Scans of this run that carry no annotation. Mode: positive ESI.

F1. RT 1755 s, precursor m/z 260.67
135.72 : 47
158.48 : 54
168.00 : 38
172.62 : 44
186.72 : 23
196.57 : 46
198.66 : 35
200.63 : 42
202.66 : 17
212.46 : 58
213.17 : 24
213.99 : 37
215.70 : 48
216.85 : 38
223.65 : 64
224.66 : 49
228.22 : 33
232.81 : 149
241.97 : 27
242.62 : 569
260.90 : 999

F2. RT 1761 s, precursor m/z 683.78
206.68 : 44
224.83 : 37
294.68 : 30
298.44 : 53
354.70 : 86
358.42 : 296
371.05 : 42
428.71 : 999
444.41 : 58
459.98 : 13
460.58 : 54
613.25 : 17
683.65 : 184

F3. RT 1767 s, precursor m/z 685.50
238.65 : 21
268.84 : 29
285.69 : 21
298.38 : 14
299.36 : 13
339.28 : 11
354.81 : 100
355.67 : 96
358.37 : 94
359.48 : 192
370.94 : 14
373.05 : 22
428.08 : 10
428.79 : 555
429.76 : 999
430.72 : 39
445.01 : 11
445.81 : 10
460.47 : 35
462.37 : 12
666.83 : 15
667.60 : 31

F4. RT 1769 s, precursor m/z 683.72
284.49 : 114
342.43 : 18
354.59 : 55
357.99 : 315
358.62 : 130
414.71 : 65
428.69 : 999
683.57 : 38

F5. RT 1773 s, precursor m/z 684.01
238.29 : 22
266.72 : 15
268.68 : 17
298.63 : 15
325.06 : 21
354.71 : 160
358.35 : 227
371.03 : 20
372.76 : 12
428.74 : 999
444.61 : 13
446.55 : 14
460.23 : 40
683.76 : 196

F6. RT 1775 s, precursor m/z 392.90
112.62 : 28
113.54 : 31
121.65 : 11
148.83 : 730
149.81 : 496
150.84 : 47
165.87 : 52
166.69 : 312
167.68 : 192
168.60 : 46
181.81 : 12
249.07 : 11
257.58 : 19
259.14 : 35
260.34 : 304
261.41 : 576
262.36 : 19
275.80 : 17
277.00 : 19
278.68 : 438
279.63 : 999
280.62 : 56
393.14 : 13

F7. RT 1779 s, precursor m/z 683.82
255.03 : 24
266.64 : 52
268.70 : 10
354.01 : 30
354.87 : 123
356.79 : 27
358.40 : 202
370.54 : 17
372.30 : 35
428.09 : 14
428.74 : 999
444.83 : 36
562.75 : 27

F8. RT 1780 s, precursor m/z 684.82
238.18 : 18
282.29 : 16
284.83 : 33
298.86 : 15
354.71 : 53
358.27 : 239
359.44 : 74
428.20 : 28
428.80 : 999
429.76 : 262
444.62 : 48
460.65 : 25
489.52 : 14
650.66 : 23
666.36 : 131
684.74 : 86

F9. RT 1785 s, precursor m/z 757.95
238.46 : 33
249.01 : 48
265.04 : 40
266.63 : 51
268.72 : 36
280.88 : 270
282.35 : 92
284.50 : 37
294.87 : 20
296.61 : 32
297.91 : 345
298.54 : 999
312.53 : 119
325.06 : 72
330.02 : 14
340.81 : 28
342.08 : 54
344.32 : 114
354.69 : 71
357.01 : 25
358.36 : 355
368.66 : 28
372.35 : 24
386.28 : 14
412.79 : 11
414.65 : 109
428.62 : 464
444.63 : 22
467.83 : 14
502.71 : 851
740.16 : 25
740.83 : 10
757.58 : 92
758.26 : 11

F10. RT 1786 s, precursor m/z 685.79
222.76 : 17
266.97 : 23
284.99 : 38
298.62 : 48
354.96 : 36
355.84 : 55
356.81 : 37
358.40 : 208
359.64 : 126
360.49 : 94
372.74 : 42
374.37 : 16
428.06 : 28
428.79 : 700
429.79 : 999
430.80 : 381
444.71 : 28
667.53 : 40
684.12 : 64
685.72 : 56

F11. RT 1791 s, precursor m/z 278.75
122.88 : 22
147.62 : 42
148.74 : 401
166.61 : 302
201.50 : 17
202.99 : 32
204.58 : 999
218.86 : 31
222.58 : 98
225.09 : 32
233.93 : 24
234.95 : 28
245.59 : 35
259.66 : 58
260.72 : 160
278.82 : 206

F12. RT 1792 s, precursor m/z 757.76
264.66 : 47
266.64 : 102
269.10 : 11
280.82 : 256
282.49 : 62
284.47 : 51
297.58 : 73
298.47 : 999
312.52 : 72
324.87 : 20
342.43 : 21
343.90 : 12
344.70 : 13
354.83 : 92
356.49 : 19
358.39 : 367
368.31 : 45
369.46 : 16
414.73 : 234
428.66 : 193
501.93 : 64
502.65 : 584

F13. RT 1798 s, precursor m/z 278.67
112.14 : 101
148.84 : 513
155.39 : 202
165.03 : 51
166.70 : 666
192.66 : 235
196.37 : 55
200.36 : 66
203.21 : 79
204.50 : 999
218.69 : 24
220.30 : 97
230.89 : 73
232.09 : 309
235.77 : 71
242.49 : 176
250.49 : 93
259.69 : 153
261.23 : 51
278.88 : 464

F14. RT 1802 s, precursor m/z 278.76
82.64 : 46
123.18 : 33
142.31 : 71
148.80 : 269
150.79 : 49
166.65 : 367
203.87 : 198
204.60 : 999
217.90 : 28
231.44 : 45
232.52 : 298
242.48 : 50
259.61 : 39
260.65 : 33
278.95 : 418

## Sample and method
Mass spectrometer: LCQ Advantage
Preparation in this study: Culture extracts fractionated into seven fractions (A-G), each run in triplicate; LC-MS/MS on an LCQ Advantage ion trap.
This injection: run type: medium control; treatment: untreated
Title: Biofilm inhibitor taurolithocholic acid alters colony morphology, specialized metabolism, and virulence of Pseudomonas aeruginosa
Keywords: Bile acids, biofilms, taurolithocholic acid
